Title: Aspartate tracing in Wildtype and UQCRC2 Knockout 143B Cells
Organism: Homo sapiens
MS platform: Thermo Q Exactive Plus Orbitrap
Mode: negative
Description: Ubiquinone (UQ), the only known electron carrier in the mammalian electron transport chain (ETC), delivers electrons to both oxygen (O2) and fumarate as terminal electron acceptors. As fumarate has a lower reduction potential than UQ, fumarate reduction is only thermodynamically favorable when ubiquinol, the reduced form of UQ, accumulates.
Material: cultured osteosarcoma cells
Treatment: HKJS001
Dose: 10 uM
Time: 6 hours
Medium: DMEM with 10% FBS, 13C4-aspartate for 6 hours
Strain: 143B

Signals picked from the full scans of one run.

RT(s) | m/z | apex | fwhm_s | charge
661 | 78.957 | 1.2e6 | 9 | -
663 | 130.086 | 6.7e5 | 35 | -
663 | 247.057 | 5.8e5 | 13 | 1
663 | 229.046 | 4.4e5 | 13 | 1
664 | 116.927 | 1.3e6 | 26 | -
664 | 76.968 | 3.9e5 | 6 | -
666 | 106.040 | 7.8e5 | 7 | -
666 | 482.961 | 5.6e5 | 19 | 1
666 | 107.035 | 3.1e5 | 6 | -
666 | 121.039 | 3.1e5 | 26 | -
670 | 121.028 | 8.3e5 | 7 | -
673 | 96.959 | 2.3e6 | 13 | -
673 | 338.988 | 2.0e6 | 25 | 1
674 | 129.018 | 5.8e5 | 9 | -
676 | 129.091 | 1.6e6 | 9 | -
676 | 121.028 | 8.5e5 | 7 | -
676 | 130.086 | 6.6e5 | 6 | -
676 | 89.023 | 4.0e5 | 19 | -
677 | 173.008 | 8.0e5 | 16 | 1
679 | 143.106 | 1.2e6 | 13 | -
679 | 111.007 | 9.0e5 | 38 | -
679 | 85.028 | 3.3e5 | 9 | -
682 | 191.019 | 6.0e6 | 44 | 1
682 | 195.032 | 6.7e5 | 42 | -
682 | 130.086 | 6.1e5 | 6 | -
683 | 76.968 | 4.1e5 | 25 | -
686 | 143.070 | 3.1e5 | 57 | -
688 | 93.033 | 3.1e6 | 105 | 1
688 | 143.106 | 1.2e6 | 7 | -
688 | 121.028 | 8.5e5 | 6 | -
688 | 89.023 | 3.4e5 | 6 | -
688 | 101.059 | 2.9e5 | 73 | -
689 | 129.054 | 3.0e5 | 6 | -
690 | 106.040 | 7.3e5 | 7 | -
693 | 94.979 | 1.1e6 | 9 | -
693 | 130.086 | 5.7e5 | 16 | -
696 | 116.927 | 2.3e6 | 32 | -
698 | 96.968 | 9.4e5 | 25 | -
698 | 106.040 | 6.6e5 | 4 | -
698 | 107.035 | 2.8e5 | 4 | -
699 | 89.023 | 3.4e5 | 10 | -
699 | 129.054 | 3.0e5 | 10 | -
699 | 121.039 | 2.7e5 | 6 | 1
701 | 117.018 | 4.1e5 | 7 | -
704 | 130.086 | 5.5e5 | 19 | -
708 | 123.044 | 8.9e5 | 10 | -
708 | 121.039 | 3.1e5 | 16 | -
709 | 143.106 | 1.1e6 | 9 | -
709 | 117.018 | 5.4e5 | 9 | -
711 | 128.034 | 4.9e5 | 16 | -
712 | 129.091 | 1.6e6 | 26 | -
714 | 94.979 | 1.1e6 | 19 | -
714 | 89.023 | 3.2e5 | 13 | -
715 | 121.028 | 8.7e5 | 13 | -
721 | 76.969 | 4.4e5 | 13 | -
723 | 143.106 | 1.1e6 | 6 | -
723 | 130.086 | 6.2e5 | 6 | -
724 | 106.040 | 9.4e5 | 6 | 1
724 | 128.034 | 5.2e5 | 18 | -
724 | 89.023 | 3.6e5 | 9 | -
724 | 107.035 | 3.5e5 | 6 | -
727 | 129.054 | 2.7e5 | 28 | -
728 | 129.091 | 1.6e6 | 18 | -
728 | 121.028 | 8.7e5 | 19 | -
730 | 143.070 | 3.0e5 | 9 | -
733 | 76.968 | 4.2e5 | 6 | -
733 | 89.023 | 3.1e5 | 4 | -
734 | 94.979 | 1.1e6 | 9 | -
734 | 123.044 | 8.8e5 | 10 | -
734 | 130.086 | 4.5e5 | 9 | -
736 | 143.106 | 1.1e6 | 10 | -
737 | 78.958 | 6.4e5 | 23 | -
739 | 89.023 | 3.1e5 | 9 | -
743 | 94.979 | 1.1e6 | 7 | -
743 | 96.968 | 6.7e5 | 10 | -
745 | 240.870 | 3.6e5 | 76 | -
747 | 130.086 | 4.9e5 | 15 | -
747 | 89.023 | 3.2e5 | 13 | -
749 | 94.979 | 1.2e6 | 19 | -
749 | 143.106 | 1.2e6 | 7 | -
750 | 123.044 | 9.8e5 | 7 | -
750 | 143.070 | 3.0e5 | 7 | -
752 | 166.053 | 7.6e5 | 76 | -
753 | 145.097 | 5.1e5 | 10 | 1
755 | 96.968 | 6.2e5 | 9 | -
755 | 130.086 | 4.8e5 | 6 | -
756 | 143.070 | 3.1e5 | 12 | -
759 | 121.028 | 9.2e5 | 19 | -
759 | 96.968 | 6.1e5 | 9 | -
759 | 78.958 | 5.1e5 | 135 | -
763 | 93.033 | 2.9e6 | 70 | -
763 | 130.086 | 5.3e5 | 10 | -
763 | 91.021 | 2.8e5 | 20 | -
765 | 123.044 | 9.4e5 | 17 | -
765 | 320.062 | 2.4e6 | 14 | 1
765 | 302.051 | 2.0e6 | 14 | 1
765 | 240.051 | 6.1e5 | 15 | 1
765 | 419.987 | 5.1e5 | 11 | 1
766 | 166.053 | 6.3e5 | 6 | -
766 | 121.039 | 3.3e5 | 51 | -
768 | 106.040 | 1.3e6 | 6 | 1
768 | 107.035 | 5.7e5 | 6 | -
768 | 109.039 | 4.3e5 | 6 | -
768 | 132.055 | 2.9e5 | 9 | -
769 | 94.979 | 1.1e6 | 9 | -
769 | 128.034 | 5.3e5 | 33 | -
769 | 89.023 | 3.6e5 | 25 | -
774 | 123.044 | 9.5e5 | 7 | -
774 | 130.086 | 5.1e5 | 6 | -
775 | 129.091 | 1.7e6 | 33 | -
775 | 143.106 | 1.2e6 | 7 | -
778 | 166.053 | 8.1e5 | 16 | -
779 | 76.969 | 4.2e5 | 28 | -
781 | 129.091 | 1.7e6 | 10 | -
781 | 94.979 | 1.1e6 | 6 | -
781 | 96.968 | 5.7e5 | 4 | -
781 | 130.086 | 5.2e5 | 13 | -
781 | 128.034 | 5.0e5 | 16 | -
785 | 121.028 | 9.1e5 | 12 | -
787 | 94.979 | 1.2e6 | 17 | -
787 | 143.106 | 1.1e6 | 10 | -
787 | 121.039 | 3.1e5 | 20 | -
788 | 153.066 | 3.4e5 | 39 | -
790 | 173.103 | 8.5e5 | 23 | -
791 | 143.070 | 3.1e5 | 13 | -
791 | 131.081 | 3.0e5 | 16 | -
792 | 129.091 | 1.7e6 | 16 | -
795 | 128.034 | 5.0e5 | 4 | -
795 | 107.035 | 4.0e5 | 10 | -
797 | 143.106 | 1.2e6 | 7 | -
797 | 106.040 | 1.0e6 | 10 | -
797 | 123.044 | 8.9e5 | 10 | -
797 | 89.023 | 3.5e5 | 12 | -
797 | 121.039 | 3.3e5 | 13 | 1
797 | 132.055 | 2.7e5 | 10 | -
798 | 76.969 | 4.2e5 | 16 | -
800 | 117.927 | 4.5e5 | 117 | -
801 | 130.086 | 5.2e5 | 7 | -
801 | 128.034 | 4.8e5 | 10 | -
801 | 96.968 | 4.5e5 | 7 | -
807 | 89.023 | 3.1e5 | 7 | -
808 | 129.091 | 1.6e6 | 13 | -
808 | 106.040 | 8.7e5 | 6 | -
808 | 76.969 | 3.8e5 | 9 | -
808 | 132.055 | 2.7e5 | 12 | -
813 | 91.021 | 2.8e5 | 4 | -
816 | 166.053 | 8.1e5 | 13 | -
817 | 106.040 | 1.1e6 | 10 | -
817 | 121.039 | 3.6e5 | 12 | -
817 | 109.039 | 2.8e5 | 25 | -
820 | 94.979 | 1.1e6 | 9 | -
820 | 130.086 | 5.5e5 | 7 | -
822 | 123.044 | 9.5e5 | 12 | -
824 | 94.979 | 1.1e6 | 7 | -
826 | 106.040 | 9.9e5 | 7 | 1
826 | 89.023 | 3.3e5 | 7 | -
826 | 121.039 | 3.0e5 | 10 | -
827 | 128.034 | 5.1e5 | 22 | -
827 | 107.035 | 4.1e5 | 16 | -
827 | 76.969 | 4.1e5 | 23 | -
830 | 166.053 | 8.9e5 | 38 | -
830 | 91.021 | 2.8e5 | 9 | -
833 | 93.033 | 2.9e6 | 70 | -
835 | 130.086 | 5.6e5 | 9 | -
835 | 128.034 | 4.8e5 | 7 | -
836 | 129.091 | 1.7e6 | 31 | -
836 | 121.028 | 9.2e5 | 12 | -
839 | 89.023 | 3.5e5 | 12 | -
841 | 128.034 | 4.5e5 | 10 | -
841 | 76.968 | 4.0e5 | 6 | -
841 | 129.054 | 3.1e5 | 15 | -
845 | 94.979 | 1.1e6 | 6 | -
846 | 76.968 | 4.1e5 | 9 | -
846 | 91.021 | 2.7e5 | 36 | -
848 | 107.035 | 5.3e5 | 6 | -
849 | 121.039 | 3.8e5 | 20 | -
852 | 129.091 | 1.7e6 | 12 | -
852 | 94.979 | 1.1e6 | 7 | -
852 | 121.028 | 9.0e5 | 15 | -
852 | 130.086 | 5.9e5 | 6 | -
852 | 143.070 | 3.5e5 | 45 | -
857 | 106.040 | 2.0e6 | 23 | 1
857 | 107.035 | 7.2e5 | 20 | 1
857 | 109.039 | 5.2e5 | 31 | -
858 | 83.024 | 3.0e5 | 16 | -
858 | 145.051 | 2.8e5 | 22 | -
859 | 116.927 | 4.4e6 | 165 | -
859 | 130.086 | 5.2e5 | 7 | -
864 | 121.028 | 9.3e5 | 12 | -
864 | 143.070 | 3.6e5 | 6 | -
865 | 129.091 | 1.8e6 | 13 | -
865 | 115.075 | 1.7e6 | 335 | -
865 | 132.055 | 4.6e5 | 29 | 1
865 | 121.039 | 3.7e5 | 19 | -
867 | 93.033 | 2.8e6 | 71 | -
867 | 123.044 | 9.7e5 | 13 | -
868 | 143.106 | 1.2e6 | 67 | -
868 | 128.034 | 4.6e5 | 9 | -
870 | 130.086 | 5.3e5 | 13 | -
873 | 117.927 | 5.8e5 | 73 | -
873 | 128.034 | 4.2e5 | 16 | -
873 | 121.039 | 3.6e5 | 9 | -
877 | 123.044 | 9.2e5 | 7 | -
877 | 89.023 | 2.9e5 | 6 | -
878 | 94.979 | 1.1e6 | 7 | -
883 | 94.979 | 1.0e6 | 4 | -
886 | 123.044 | 9.1e5 | 9 | -
887 | 116.927 | 5.0e6 | 32 | -
887 | 129.091 | 1.6e6 | 9 | -
887 | 121.028 | 8.5e5 | 9 | -
887 | 143.070 | 3.0e5 | 16 | -
889 | 128.034 | 3.8e5 | 7 | -
889 | 89.023 | 2.9e5 | 12 | -
890 | 121.039 | 3.2e5 | 19 | -
893 | 129.091 | 1.5e6 | 9 | -
893 | 94.979 | 1.1e6 | 6 | -
895 | 106.040 | 1.0e6 | 6 | -
895 | 107.035 | 3.6e5 | 19 | -
896 | 78.958 | 3.0e5 | 88 | -
897 | 143.106 | 1.2e6 | 12 | -
897 | 94.979 | 1.1e6 | 7 | -
897 | 117.927 | 6.0e5 | 23 | -
897 | 128.034 | 4.2e5 | 6 | -
897 | 129.054 | 2.7e5 | 12 | -
902 | 128.034 | 3.9e5 | 15 | -
902 | 76.968 | 3.5e5 | 6 | -
903 | 123.044 | 8.8e5 | 4 | -
906 | 106.040 | 5.9e5 | 7 | -
906 | 76.968 | 3.7e5 | 4 | -
906 | 89.023 | 2.9e5 | 7 | -
908 | 123.044 | 8.4e5 | 6 | -
911 | 129.091 | 1.5e6 | 6 | -
911 | 94.979 | 9.5e5 | 6 | -
913 | 123.044 | 9.0e5 | 4 | -
913 | 130.086 | 3.6e5 | 7 | -
913 | 129.054 | 2.9e5 | 20 | 1
913 | 89.023 | 2.8e5 | 7 | -
918 | 128.034 | 4.2e5 | 6 | -
918 | 121.039 | 3.0e5 | 29 | -
918 | 89.023 | 3.0e5 | 6 | -
921 | 123.044 | 9.2e5 | 7 | -
921 | 121.028 | 8.3e5 | 6 | -
922 | 94.979 | 1.0e6 | 12 | -
924 | 117.927 | 6.2e5 | 34 | -
925 | 130.086 | 4.4e5 | 6 | -
925 | 91.021 | 2.7e5 | 6 | -
927 | 89.023 | 3.4e5 | 7 | -
927 | 143.070 | 3.3e5 | 13 | -
928 | 143.106 | 1.1e6 | 7 | -
928 | 128.034 | 4.2e5 | 7 | -
930 | 94.979 | 1.0e6 | 7 | -
930 | 106.040 | 1.0e6 | 10 | 1
930 | 121.028 | 8.5e5 | 6 | -
931 | 107.035 | 3.8e5 | 12 | -
931 | 94.992 | 2.8e5 | 35 | -
937 | 121.028 | 8.7e5 | 7 | -
938 | 93.033 | 2.7e6 | 10 | -
938 | 143.106 | 1.1e6 | 15 | -
938 | 123.044 | 1.0e6 | 10 | -
938 | 117.927 | 6.9e5 | 7 | -
938 | 91.021 | 3.1e5 | 13 | -
940 | 129.091 | 1.7e6 | 35 | -
940 | 94.979 | 1.1e6 | 13 | -
940 | 130.086 | 4.7e5 | 6 | -
940 | 128.034 | 4.3e5 | 10 | -
943 | 117.927 | 6.6e5 | 6 | -
948 | 123.044 | 9.5e5 | 10 | -
948 | 128.034 | 4.2e5 | 6 | 1
950 | 106.040 | 1.2e6 | 7 | -
950 | 94.979 | 1.1e6 | 13 | -
950 | 121.028 | 8.7e5 | 7 | -
950 | 130.086 | 4.2e5 | 7 | -
950 | 89.023 | 3.5e5 | 23 | -
950 | 121.039 | 3.3e5 | 32 | -
956 | 116.927 | 6.0e6 | 89 | -
956 | 93.033 | 2.7e6 | 25 | -
956 | 117.927 | 6.9e5 | 15 | -
956 | 128.034 | 4.1e5 | 7 | -
956 | 89.023 | 3.2e5 | 6 | -
959 | 106.040 | 8.9e5 | 9 | -
960 | 123.044 | 9.9e5 | 6 | -
960 | 121.028 | 9.1e5 | 9 | -
960 | 143.070 | 3.5e5 | 55 | -
962 | 128.034 | 4.3e5 | 13 | -
963 | 129.054 | 3.3e5 | 12 | -
965 | 129.091 | 1.8e6 | 15 | -
965 | 143.106 | 1.3e6 | 23 | -
966 | 115.075 | 1.7e6 | 109 | -
966 | 121.028 | 8.9e5 | 4 | -
967 | 106.040 | 1.1e6 | 6 | -
970 | 129.091 | 1.8e6 | 7 | -
970 | 143.106 | 1.2e6 | 7 | -
970 | 94.979 | 1.1e6 | 7 | -
970 | 130.086 | 4.6e5 | 9 | -
972 | 121.028 | 8.6e5 | 6 | -
972 | 117.927 | 6.8e5 | 19 | -
973 | 123.044 | 9.8e5 | 12 | -
975 | 128.034 | 4.5e5 | 7 | -
975 | 89.023 | 3.5e5 | 23 | -
975 | 129.054 | 3.0e5 | 10 | -
978 | 106.040 | 2.0e6 | 4 | 1
978 | 107.035 | 6.5e5 | 13 | -
978 | 109.039 | 5.8e5 | 28 | -
978 | 121.039 | 3.7e5 | 20 | -
978 | 145.051 | 3.5e5 | 6 | -
978 | 148.050 | 3.3e5 | 6 | -
981 | 121.028 | 9.0e5 | 7 | -
981 | 130.086 | 4.7e5 | 7 | -
982 | 94.979 | 9.9e5 | 6 | -
983 | 106.040 | 6.8e5 | 4 | -
983 | 128.034 | 3.6e5 | 7 | -
